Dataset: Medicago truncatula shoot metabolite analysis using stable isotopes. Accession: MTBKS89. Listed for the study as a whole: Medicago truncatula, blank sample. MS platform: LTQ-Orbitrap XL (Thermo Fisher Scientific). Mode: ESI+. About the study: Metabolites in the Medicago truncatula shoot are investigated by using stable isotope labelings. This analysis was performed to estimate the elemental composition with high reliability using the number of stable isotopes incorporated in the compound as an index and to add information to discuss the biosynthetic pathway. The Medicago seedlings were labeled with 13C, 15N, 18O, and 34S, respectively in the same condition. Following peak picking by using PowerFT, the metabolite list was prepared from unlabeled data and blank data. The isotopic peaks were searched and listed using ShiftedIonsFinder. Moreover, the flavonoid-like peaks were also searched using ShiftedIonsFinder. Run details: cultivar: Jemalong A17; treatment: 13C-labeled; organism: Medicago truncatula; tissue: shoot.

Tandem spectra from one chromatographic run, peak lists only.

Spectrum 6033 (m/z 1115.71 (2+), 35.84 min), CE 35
(447.49 333)
(597.21 410)
(759.25 957)
(760.30 999)
(761.32 490)
(776.13 488)
(777.12 876)
(778.14 719)
(779.03 448)
(946.10 431)
(961.73 586)
(962.35 431)
(963.11 897)
(964.12 368)

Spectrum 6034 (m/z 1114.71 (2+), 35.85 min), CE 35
(451.21 327)
(543.51 131)
(584.13 534)
(744.69 391)
(812.17 397)
(823.02 969)
(939.14 513)
(966.51 967)
(975.87 157)
(1014.71 999)
(1040.87 229)
(1264.31 949)

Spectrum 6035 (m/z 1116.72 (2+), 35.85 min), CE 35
(419.21 239)
(514.10 281)
(517.31 350)
(518.20 283)
(609.26 286)
(858.06 241)
(968.70 303)
(970.60 999)
(1005.79 210)
(1015.95 269)
(1066.64 281)
(1068.94 259)
(1097.24 259)
(1218.08 993)

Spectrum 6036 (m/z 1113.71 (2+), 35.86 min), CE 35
(494.02 864)
(513.28 347)
(515.89 217)
(703.73 439)
(769.02 860)
(775.52 716)
(958.43 291)
(1013.78 418)
(1040.91 999)
(1052.58 999)
(1096.59 663)

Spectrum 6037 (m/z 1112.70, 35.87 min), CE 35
(339.40 68)
(435.38 60)
(500.08 138)
(513.11 103)
(515.32 78)
(516.12 64)
(755.37 190)
(804.64 85)
(964.66 308)
(965.98 999)
(966.65 167)
(1054.02 149)
(1095.06 123)

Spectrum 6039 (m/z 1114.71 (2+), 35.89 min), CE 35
(596.22 590)
(597.36 418)
(757.25 426)
(758.26 705)
(759.31 837)
(760.25 593)
(765.27 430)
(775.82 999)
(776.96 999)
(777.96 647)
(945.11 388)
(961.19 743)
(962.12 860)
(963.07 421)

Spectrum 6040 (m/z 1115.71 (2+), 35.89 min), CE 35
(335.19 84)
(415.20 76)
(453.26 429)
(469.54 676)
(499.25 292)
(709.71 75)
(760.85 141)
(968.08 184)
(969.43 999)
(1047.14 168)
(1318.48 904)

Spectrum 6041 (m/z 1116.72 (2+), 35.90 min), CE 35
(412.34 476)
(423.25 491)
(508.10 510)
(509.54 666)
(514.17 636)
(515.17 902)
(729.77 550)
(893.44 676)
(948.84 481)
(965.62 674)
(1070.87 381)
(1098.11 842)
(1098.91 999)
(1781.02 788)

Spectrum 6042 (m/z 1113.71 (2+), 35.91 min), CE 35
(336.52 289)
(513.29 188)
(513.98 172)
(703.69 999)
(800.26 443)
(906.07 407)
(937.35 347)
(964.04 237)
(967.54 672)
(979.79 188)
(1014.56 743)

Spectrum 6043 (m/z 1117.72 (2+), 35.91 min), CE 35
(323.16 392)
(401.27 402)
(445.03 443)
(470.72 523)
(503.52 520)
(516.17 396)
(816.07 423)
(830.46 400)
(931.61 379)
(966.71 705)
(969.81 562)
(1085.39 999)
(1099.80 498)
(1355.13 618)

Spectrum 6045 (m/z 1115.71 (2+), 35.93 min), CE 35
(447.48 391)
(596.19 531)
(597.16 400)
(758.44 533)
(759.30 806)
(760.24 999)
(761.24 651)
(776.03 615)
(777.06 908)
(778.11 980)
(779.17 521)
(947.03 380)
(962.12 849)
(963.18 887)

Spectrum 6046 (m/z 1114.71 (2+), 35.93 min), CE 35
(410.21 569)
(475.05 628)
(582.48 372)
(583.61 338)
(630.44 499)
(665.78 195)
(744.85 795)
(794.35 999)
(889.62 427)
(966.52 600)
(968.39 296)
(1012.40 346)
(1053.94 717)
(1069.96 672)

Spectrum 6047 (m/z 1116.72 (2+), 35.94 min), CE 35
(456.62 295)
(547.99 297)
(761.29 439)
(820.01 339)
(831.63 515)
(882.10 642)
(946.38 553)
(964.46 961)
(975.54 930)
(999.48 783)
(1031.45 438)
(1071.50 321)
(1098.91 999)
(1969.20 842)

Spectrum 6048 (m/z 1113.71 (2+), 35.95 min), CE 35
(411.59 999)
(449.16 180)
(629.58 233)
(630.67 248)
(737.73 254)
(865.55 428)
(946.41 189)
(966.60 173)
(1000.21 253)
(1068.93 443)
(1069.88 411)
(1087.52 384)
(1095.40 234)
(1096.48 215)

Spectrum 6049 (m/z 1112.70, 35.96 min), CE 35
(343.27 532)
(346.24 525)
(365.43 571)
(396.09 349)
(512.44 999)
(690.22 228)
(709.50 662)
(780.76 277)
(880.44 250)
(966.58 641)
(992.82 513)
(1017.57 380)
(1039.47 677)
(1052.29 301)

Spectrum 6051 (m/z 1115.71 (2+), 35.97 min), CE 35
(596.25 319)
(597.13 319)
(758.25 380)
(759.25 714)
(760.22 685)
(761.23 488)
(776.21 430)
(777.15 588)
(778.07 591)
(779.10 476)
(946.29 334)
(962.32 999)
(963.22 966)
(964.25 480)

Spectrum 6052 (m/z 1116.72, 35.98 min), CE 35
(426.38 999)
(446.32 749)
(504.33 421)
(516.37 367)
(743.33 342)
(890.42 691)
(931.61 580)
(966.52 347)
(970.59 676)
(977.38 405)
(1027.71 413)
(1055.62 405)
(1097.36 501)
(1098.77 431)

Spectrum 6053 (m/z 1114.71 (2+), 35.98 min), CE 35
(445.50 712)
(475.45 292)
(500.25 267)
(513.42 999)
(515.42 344)
(518.16 350)
(529.37 431)
(629.10 841)
(906.51 393)
(907.70 473)
(968.78 272)
(1009.74 296)
(1015.00 324)
(1050.98 442)

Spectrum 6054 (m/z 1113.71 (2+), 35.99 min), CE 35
(424.49 374)
(705.56 508)
(742.92 225)
(744.71 739)
(802.74 315)
(842.23 354)
(963.30 791)
(967.59 342)
(1026.96 446)
(1059.90 406)
(1072.45 171)
(1078.06 999)
(1426.54 217)
(1784.49 404)

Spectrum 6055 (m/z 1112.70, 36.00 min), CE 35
(453.25 470)
(742.41 346)
(757.40 311)
(795.37 481)
(804.64 245)
(814.33 298)
(821.46 284)
(963.92 260)
(972.66 285)
(977.78 504)
(1038.62 999)
(1051.09 279)
(1094.24 326)
(1095.08 484)

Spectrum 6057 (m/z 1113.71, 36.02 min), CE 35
(448.52 201)
(596.25 205)
(597.20 195)
(598.23 186)
(759.40 407)
(760.29 394)
(761.28 318)
(777.15 310)
(778.15 314)
(779.21 188)
(961.34 272)
(962.27 752)
(963.27 999)
(964.30 531)

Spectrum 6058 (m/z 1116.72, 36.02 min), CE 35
(467.39 559)
(515.18 750)
(516.19 281)
(597.11 298)
(597.87 412)
(746.87 369)
(760.64 497)
(767.34 298)
(931.57 297)
(946.32 447)
(963.27 790)
(964.27 999)
(965.25 507)
(1080.50 362)

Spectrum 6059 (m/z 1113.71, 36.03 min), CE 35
(432.37 217)
(506.19 117)
(512.48 100)
(514.25 333)
(726.29 160)
(727.40 168)
(744.42 999)
(806.29 235)
(867.98 204)
(964.04 549)
(989.57 103)
(1052.37 337)

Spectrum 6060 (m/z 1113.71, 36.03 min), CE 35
(389.11 323)
(421.58 120)
(629.29 481)
(645.95 247)
(725.73 329)
(805.67 828)
(841.70 577)
(1013.50 631)
(1096.10 999)

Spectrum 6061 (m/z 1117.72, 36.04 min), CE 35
(443.24 542)
(448.80 662)
(519.60 530)
(538.79 506)
(611.42 434)
(721.76 479)
(722.57 999)
(837.68 496)
(949.40 742)
(950.89 629)
(981.82 694)
(1042.11 842)
(1081.69 650)
(1097.75 696)

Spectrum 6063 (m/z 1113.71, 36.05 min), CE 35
(448.38 196)
(596.15 226)
(597.21 252)
(598.25 215)
(759.35 332)
(760.30 490)
(761.31 336)
(777.11 286)
(778.16 270)
(779.12 202)
(961.44 446)
(962.32 907)
(963.29 999)
(964.26 558)

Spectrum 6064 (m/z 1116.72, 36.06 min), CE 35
(451.51 349)
(576.57 185)
(579.94 264)
(597.91 493)
(616.20 331)
(700.68 320)
(759.58 396)
(762.46 212)
(777.69 308)
(778.49 260)
(948.89 205)
(963.12 638)
(964.57 999)
(1016.70 235)

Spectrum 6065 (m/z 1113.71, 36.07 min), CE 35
(453.63 416)
(745.35 920)
(805.34 999)
(928.88 844)
(953.59 737)
(966.96 890)
(1019.86 213)

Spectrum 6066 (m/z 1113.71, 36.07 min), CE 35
(407.20 999)
(450.56 794)
(1039.72 725)
(1051.64 786)
(1052.89 506)
(1069.89 522)

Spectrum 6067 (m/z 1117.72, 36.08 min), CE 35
(342.56 164)
(423.24 370)
(465.74 120)
(514.53 143)
(719.53 243)
(828.58 231)
(868.12 999)
(910.61 158)
(949.22 232)
(979.78 210)
(1015.06 367)
(1072.72 278)
(1085.74 165)
(1100.77 119)

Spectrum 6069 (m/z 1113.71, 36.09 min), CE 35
(448.50 191)
(596.21 204)
(597.12 222)
(758.51 237)
(759.34 383)
(760.30 417)
(761.31 265)
(777.18 265)
(778.10 261)
(961.17 333)
(962.19 846)
(963.20 999)
(964.24 535)
(965.23 234)

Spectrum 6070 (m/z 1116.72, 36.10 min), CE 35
(346.46 499)
(447.43 391)
(597.16 390)
(611.72 392)
(759.34 524)
(760.44 696)
(761.51 999)
(778.23 428)
(794.90 393)
(947.30 361)
(963.02 448)
(963.83 935)
(964.52 388)
(965.40 407)

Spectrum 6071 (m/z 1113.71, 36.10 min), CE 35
(337.02 539)
(515.56 295)
(708.98 391)
(962.70 999)
(977.80 532)

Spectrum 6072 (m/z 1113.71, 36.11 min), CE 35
(717.64 999)
(1022.61 656)

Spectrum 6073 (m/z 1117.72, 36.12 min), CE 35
(342.15 591)
(422.03 464)
(513.40 999)
(516.45 259)
(801.76 430)
(877.75 210)
(969.88 407)
(1055.70 246)
(1099.72 451)

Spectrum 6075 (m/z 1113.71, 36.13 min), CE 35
(448.46 184)
(596.11 207)
(597.20 222)
(611.50 190)
(758.46 185)
(759.28 297)
(760.28 389)
(761.26 272)
(777.26 278)
(778.16 204)
(961.25 235)
(962.26 681)
(963.25 999)
(964.28 525)

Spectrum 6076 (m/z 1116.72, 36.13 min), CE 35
(340.33 285)
(448.64 277)
(599.50 381)
(612.76 428)
(615.28 281)
(760.08 241)
(760.83 387)
(762.50 356)
(766.22 222)
(797.43 283)
(948.12 473)
(963.23 637)
(964.23 999)
(965.19 293)

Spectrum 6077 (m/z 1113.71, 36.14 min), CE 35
(456.22 431)
(667.61 546)
(744.91 269)
(831.79 415)
(1012.87 999)
(1052.53 225)

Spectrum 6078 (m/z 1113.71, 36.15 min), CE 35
(805.80 344)
(1013.80 999)

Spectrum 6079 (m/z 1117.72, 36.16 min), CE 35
(454.13 792)
(508.60 259)
(517.37 999)
(527.59 537)
(810.65 226)
(970.05 431)
(1015.59 154)
(1016.74 166)

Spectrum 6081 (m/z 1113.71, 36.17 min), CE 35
(448.46 173)
(596.14 252)
(597.37 286)
(612.59 203)
(758.28 201)
(759.31 376)
(760.26 471)
(761.28 336)
(777.09 238)
(778.15 284)
(961.22 357)
(962.27 865)
(963.28 999)
(964.24 584)

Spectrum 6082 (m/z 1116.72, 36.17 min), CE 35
(452.56 423)
(584.17 439)
(595.96 494)
(597.12 587)
(598.19 616)
(618.17 395)
(760.19 999)
(761.43 905)
(765.40 487)
(779.14 426)
(807.57 486)
(963.44 965)
(964.53 579)
(1014.54 772)

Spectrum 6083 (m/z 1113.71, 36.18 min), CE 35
(452.19 191)
(453.33 785)
(512.99 244)
(630.49 851)
(701.08 181)
(726.40 265)
(765.45 358)
(769.70 220)
(857.65 389)
(1052.64 999)

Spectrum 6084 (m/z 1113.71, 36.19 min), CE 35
(511.39 157)
(513.34 134)
(518.21 118)
(743.82 112)
(805.22 179)
(832.30 209)
(951.19 239)
(965.60 105)
(967.40 999)
(1013.62 934)
(1014.50 517)
(1034.58 244)
(1040.95 290)

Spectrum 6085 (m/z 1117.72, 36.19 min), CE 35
(516.57 362)
(789.63 332)
(808.52 309)
(866.41 239)
(909.67 353)
(982.64 600)
(986.30 340)
(1013.84 334)
(1017.54 449)
(1055.45 87)
(1057.81 999)

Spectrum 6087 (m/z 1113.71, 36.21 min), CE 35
(449.44 163)
(596.21 201)
(597.22 203)
(611.61 205)
(759.38 321)
(760.27 385)
(761.27 330)
(776.17 173)
(777.15 254)
(778.12 204)
(961.10 252)
(962.20 818)
(963.28 999)
(964.31 469)

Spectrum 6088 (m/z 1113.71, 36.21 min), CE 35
(436.33 147)
(494.32 84)
(497.19 58)
(629.90 310)
(726.52 493)
(744.71 128)
(745.41 49)
(806.14 999)
(866.43 247)
(1050.60 427)

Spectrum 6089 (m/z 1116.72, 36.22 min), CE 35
(449.54 407)
(453.06 363)
(499.19 453)
(501.00 422)
(596.53 410)
(599.71 464)
(759.67 739)
(761.16 368)
(777.86 582)
(789.41 397)
(962.91 999)
(963.57 791)
(964.32 625)
(965.31 450)

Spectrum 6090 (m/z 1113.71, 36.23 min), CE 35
(453.64 729)
(480.26 774)
(513.15 291)
(627.52 999)
(646.67 252)
(708.68 484)
(743.34 407)
(744.66 127)
(745.37 321)
(761.36 785)
(999.61 405)

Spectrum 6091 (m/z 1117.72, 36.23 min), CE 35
(514.54 690)
(517.61 892)
(726.56 194)
(783.61 458)
(785.41 399)
(800.67 261)
(863.97 279)
(875.07 214)
(965.11 438)
(968.73 203)
(1014.62 379)
(1025.79 848)
(1055.98 999)
(1099.66 902)

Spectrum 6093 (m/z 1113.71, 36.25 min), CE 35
(447.57 193)
(596.00 195)
(597.09 338)
(611.52 191)
(759.25 383)
(760.29 484)
(761.30 379)
(777.04 315)
(778.14 322)
(961.40 491)
(962.34 865)
(963.25 999)
(964.23 651)
(965.28 189)

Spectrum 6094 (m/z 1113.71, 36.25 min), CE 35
(395.26 107)
(512.90 644)
(702.60 748)
(787.84 792)
(805.59 838)
(806.61 170)
(906.69 360)
(952.36 581)
(968.42 946)
(1014.86 999)
(1021.66 149)
(1052.67 802)

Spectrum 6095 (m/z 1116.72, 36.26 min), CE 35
(334.24 894)
(448.44 726)
(496.59 850)
(615.26 793)
(739.57 720)
(760.83 684)
(777.79 625)
(823.80 881)
(935.39 754)
(966.28 999)
(986.94 995)
(995.64 689)
(1064.97 824)
(1098.16 701)

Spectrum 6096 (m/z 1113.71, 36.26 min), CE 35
(450.43 383)
(611.63 203)
(629.51 199)
(707.68 323)
(710.73 284)
(743.40 527)
(782.82 193)
(787.58 267)
(803.28 236)
(805.64 270)
(847.42 713)
(965.86 547)
(1014.72 333)
(1051.06 999)

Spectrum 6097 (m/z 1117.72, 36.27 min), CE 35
(430.65 604)
(444.39 404)
(482.14 329)
(505.37 501)
(506.49 626)
(597.87 506)
(780.39 544)
(965.06 762)
(966.10 308)
(969.78 727)
(1001.87 339)
(1056.43 999)
(1099.43 772)
(1101.13 657)

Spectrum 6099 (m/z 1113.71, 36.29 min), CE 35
(448.45 165)
(597.09 223)
(610.58 173)
(758.29 195)
(759.28 370)
(760.31 462)
(761.33 324)
(777.11 243)
(778.08 284)
(961.54 365)
(962.35 719)
(963.22 999)
(964.24 629)
(965.34 169)

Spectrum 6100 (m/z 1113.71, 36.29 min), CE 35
(515.50 162)
(517.03 269)
(719.76 127)
(743.51 120)
(788.37 118)
(806.41 568)
(931.62 89)
(944.50 265)
(950.54 144)
(952.52 72)
(966.72 60)
(968.53 436)
(1014.05 592)
(1052.42 999)

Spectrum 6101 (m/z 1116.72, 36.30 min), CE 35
(452.51 176)
(455.17 500)
(530.15 196)
(692.69 243)
(749.88 148)
(802.59 334)
(947.34 352)
(950.80 628)
(966.88 345)
(969.54 196)
(1040.50 303)
(1054.40 406)
(1055.81 999)
(1098.36 237)

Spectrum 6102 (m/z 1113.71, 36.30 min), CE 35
(646.55 223)
(745.27 337)
(767.34 530)
(780.82 415)
(803.56 234)
(805.64 331)
(823.73 302)
(836.54 235)
(967.64 999)
(1013.53 787)
(1036.80 545)
(1038.76 231)
(1052.45 247)
(1094.93 458)

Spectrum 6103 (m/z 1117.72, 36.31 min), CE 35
(449.63 999)
(506.35 786)
(634.47 448)
(686.86 531)
(783.44 400)
(808.51 474)
(953.89 481)
(995.74 403)
(1014.35 687)
(1026.89 340)
(1055.59 540)
(1073.62 639)
(1080.93 347)
(1100.59 817)

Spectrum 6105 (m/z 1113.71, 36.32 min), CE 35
(597.20 231)
(598.17 187)
(611.47 211)
(758.20 164)
(759.28 416)
(760.26 396)
(761.23 267)
(777.17 286)
(778.15 269)
(961.32 227)
(962.33 727)
(963.30 999)
(964.33 646)
(965.24 166)

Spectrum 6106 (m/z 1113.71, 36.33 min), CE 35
(336.38 519)
(702.07 430)
(726.40 518)
(744.31 999)
(805.32 522)
(806.64 890)
(898.42 403)
(938.86 343)
(944.43 570)
(968.79 622)
(1012.63 543)
(1052.53 975)
(1091.43 630)
(1096.72 527)

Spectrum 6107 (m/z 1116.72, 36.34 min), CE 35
(338.33 363)
(447.42 464)
(519.33 348)
(596.44 376)
(614.60 520)
(762.29 999)
(808.51 489)
(907.96 387)
(939.99 320)
(948.59 731)
(965.60 423)
(970.29 309)
(987.68 398)
(1009.45 310)

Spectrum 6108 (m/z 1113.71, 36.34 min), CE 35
(573.49 374)
(631.76 352)
(703.61 411)
(805.61 999)
(948.84 371)
(961.53 346)
(965.96 512)
(967.57 313)
(1011.88 339)
(1013.69 623)
(1039.85 577)
(1071.57 336)
(1093.96 373)
(1097.71 796)

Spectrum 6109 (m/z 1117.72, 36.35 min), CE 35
(325.32 999)
(515.51 547)
(682.95 746)
(785.89 581)
(816.83 365)
(825.30 487)
(873.02 745)
(950.69 480)
(954.68 416)
(970.39 500)
(971.33 386)
(1018.66 827)
(1055.66 644)
(1098.86 642)

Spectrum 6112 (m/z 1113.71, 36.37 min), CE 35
(622.49 129)
(704.79 137)
(743.56 189)
(744.57 260)
(798.37 157)
(804.64 203)
(805.78 240)
(807.51 999)
(831.11 257)
(831.94 373)
(834.95 248)
(906.66 348)
(1015.58 253)
(1030.74 326)

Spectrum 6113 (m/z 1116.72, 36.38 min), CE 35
(337.22 168)
(478.73 565)
(505.50 380)
(514.14 225)
(517.79 305)
(732.63 999)
(880.74 409)
(906.54 305)
(915.42 163)
(922.60 162)
(952.62 747)
(1009.35 370)
(1018.37 311)
(1026.23 443)

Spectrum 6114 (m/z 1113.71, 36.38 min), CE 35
(441.36 491)
(452.14 856)
(514.82 365)
(629.33 479)
(703.08 619)
(704.71 772)
(744.73 362)
(892.61 420)
(968.56 720)
(979.62 412)
(1051.47 547)
(1052.54 879)
(1054.84 452)
(1071.00 999)

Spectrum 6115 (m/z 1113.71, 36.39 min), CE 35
(689.62 363)
(701.32 459)
(743.90 581)
(755.97 451)
(775.44 667)
(781.89 257)
(787.19 354)
(805.37 999)
(830.64 445)
(855.51 386)
(883.58 351)
(1013.64 566)
(1052.56 328)
(1095.26 336)

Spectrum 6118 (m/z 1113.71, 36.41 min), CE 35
(424.76 258)
(497.16 197)
(612.06 374)
(701.24 208)
(775.18 397)
(844.32 642)
(948.66 999)
(965.53 226)
(977.46 303)
(980.54 194)
(995.86 496)
(1058.32 381)
(1079.77 199)
(1098.10 367)

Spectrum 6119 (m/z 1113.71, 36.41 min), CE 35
(580.47 554)
(685.20 447)
(746.26 830)
(789.86 449)
(806.83 422)
(823.41 581)
(872.65 544)
(888.01 698)
(970.37 959)
(1024.67 669)
(1050.98 830)
(1069.54 999)
(1091.38 430)
(1096.85 470)

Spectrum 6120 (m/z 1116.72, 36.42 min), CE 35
(423.44 552)
(459.45 374)
(635.08 897)
(791.30 499)
(802.06 793)
(826.56 681)
(966.51 471)
(1030.64 734)
(1031.77 511)
(1066.39 938)
(1070.94 999)
(1074.55 922)
(1096.28 382)
(1099.14 660)

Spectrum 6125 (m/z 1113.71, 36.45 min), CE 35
(336.04 527)
(632.54 542)
(781.32 420)
(848.75 532)
(889.97 398)
(918.17 349)
(939.47 658)
(952.72 448)
(969.73 495)
(1040.60 330)
(1083.51 999)
(1093.33 561)
(1096.04 330)
(1097.53 893)

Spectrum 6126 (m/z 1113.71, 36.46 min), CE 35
(441.34 419)
(612.21 322)
(703.51 716)
(744.94 539)
(778.55 418)
(804.33 263)
(906.56 291)
(944.27 999)
(946.55 242)
(1012.75 897)
(1029.55 345)
(1051.72 318)
(1069.86 443)
(1070.68 435)

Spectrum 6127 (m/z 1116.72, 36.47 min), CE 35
(436.16 235)
(517.26 413)
(557.69 831)
(709.92 291)
(746.62 317)
(758.63 298)
(762.24 316)
(789.08 480)
(946.32 416)
(970.99 313)
(1069.24 999)
(1070.22 324)
(1081.48 255)
(1098.33 243)

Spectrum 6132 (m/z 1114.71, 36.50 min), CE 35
(433.62 733)
(517.39 552)
(598.39 999)
(812.94 888)
(821.38 510)
(824.67 370)
(1016.38 395)
(1025.90 647)
(1054.70 342)
(1069.99 814)
(1071.46 777)
(1098.21 437)
(1098.90 483)
(1099.68 762)

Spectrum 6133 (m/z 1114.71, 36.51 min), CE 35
(434.13 184)
(583.16 377)
(704.49 231)
(745.56 198)
(753.31 225)
(849.40 303)
(922.84 191)
(940.59 467)
(946.45 157)
(948.47 166)
(1009.97 314)
(1051.97 287)
(1067.32 182)
(1070.64 999)

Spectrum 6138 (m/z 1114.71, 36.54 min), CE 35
(335.35 178)
(391.40 183)
(466.52 387)
(496.02 150)
(555.41 135)
(566.90 194)
(714.37 164)
(797.40 469)
(904.01 400)
(1026.88 163)
(1031.54 386)
(1071.64 999)
(1081.26 289)
(1084.48 312)

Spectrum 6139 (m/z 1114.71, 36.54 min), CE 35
(517.56 448)
(653.55 240)
(704.75 216)
(743.82 427)
(749.46 331)
(780.07 186)
(980.90 185)
(996.62 386)
(1008.69 326)
(1009.59 199)
(1040.91 326)
(1068.80 220)
(1069.73 999)
(1095.63 367)

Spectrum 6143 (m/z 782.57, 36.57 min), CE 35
(476.87 47)
(502.46 111)
(520.50 128)
(597.95 70)
(598.76 170)
(599.69 58)
(658.33 48)
(721.56 61)
(722.53 999)
(723.58 508)
(764.72 59)

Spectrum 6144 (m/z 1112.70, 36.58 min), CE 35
(419.88 256)
(454.41 167)
(587.68 183)
(726.87 296)
(728.33 355)
(764.68 488)
(857.13 177)
(941.92 204)
(962.17 164)
(962.79 344)
(1029.19 379)
(1051.11 531)
(1068.12 188)
(1069.59 999)

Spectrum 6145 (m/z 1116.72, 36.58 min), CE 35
(786.23 116)
(807.80 212)
(816.78 284)
(848.38 129)
(856.32 107)
(969.38 283)
(970.53 344)
(1031.07 161)
(1053.51 498)
(1070.34 116)
(1071.35 752)
(1071.96 999)
(1080.14 254)
(1098.28 502)

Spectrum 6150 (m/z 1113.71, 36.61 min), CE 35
(456.43 156)
(563.49 112)
(770.48 79)
(940.55 117)
(945.61 96)
(949.71 106)
(964.51 195)
(1028.13 78)
(1029.94 300)
(1043.90 138)
(1067.76 190)
(1070.64 999)
(1071.36 94)
(1097.19 150)

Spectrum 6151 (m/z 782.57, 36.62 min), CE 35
(319.63 249)
(437.16 181)
(521.51 354)
(600.67 194)
(618.20 299)
(688.86 282)
(695.51 175)
(708.61 272)
(719.97 284)
(723.34 413)
(724.54 999)
(737.58 171)
(747.90 150)
(765.29 453)

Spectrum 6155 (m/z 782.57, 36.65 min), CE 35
(502.41 122)
(520.44 72)
(576.44 43)
(597.96 54)
(598.56 135)
(599.45 67)
(722.31 999)
(723.44 408)
(764.36 92)
(765.25 62)

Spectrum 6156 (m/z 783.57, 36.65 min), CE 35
(335.14 230)
(502.41 733)
(503.39 243)
(521.18 318)
(587.53 400)
(597.52 337)
(611.48 242)
(616.85 396)
(642.02 325)
(695.89 254)
(698.53 395)
(723.55 312)
(724.51 342)
(765.60 999)

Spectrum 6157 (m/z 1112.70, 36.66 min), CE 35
(567.73 173)
(687.60 183)
(704.51 344)
(750.52 587)
(756.71 219)
(762.53 177)
(770.62 255)
(844.50 279)
(858.48 173)
(860.66 195)
(944.22 186)
(1015.99 200)
(1069.60 999)
(1097.62 442)

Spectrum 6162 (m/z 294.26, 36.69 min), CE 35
(249.07 999)

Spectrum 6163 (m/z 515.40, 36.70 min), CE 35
(187.17 86)
(188.08 208)
(189.19 172)
(498.52 794)
(499.52 999)

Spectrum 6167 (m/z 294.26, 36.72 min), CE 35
(249.09 999)

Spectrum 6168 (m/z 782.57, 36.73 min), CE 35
(502.58 101)
(520.41 63)
(597.50 69)
(598.57 107)
(599.66 60)
(721.41 85)
(722.41 999)
(723.45 290)
(764.47 90)
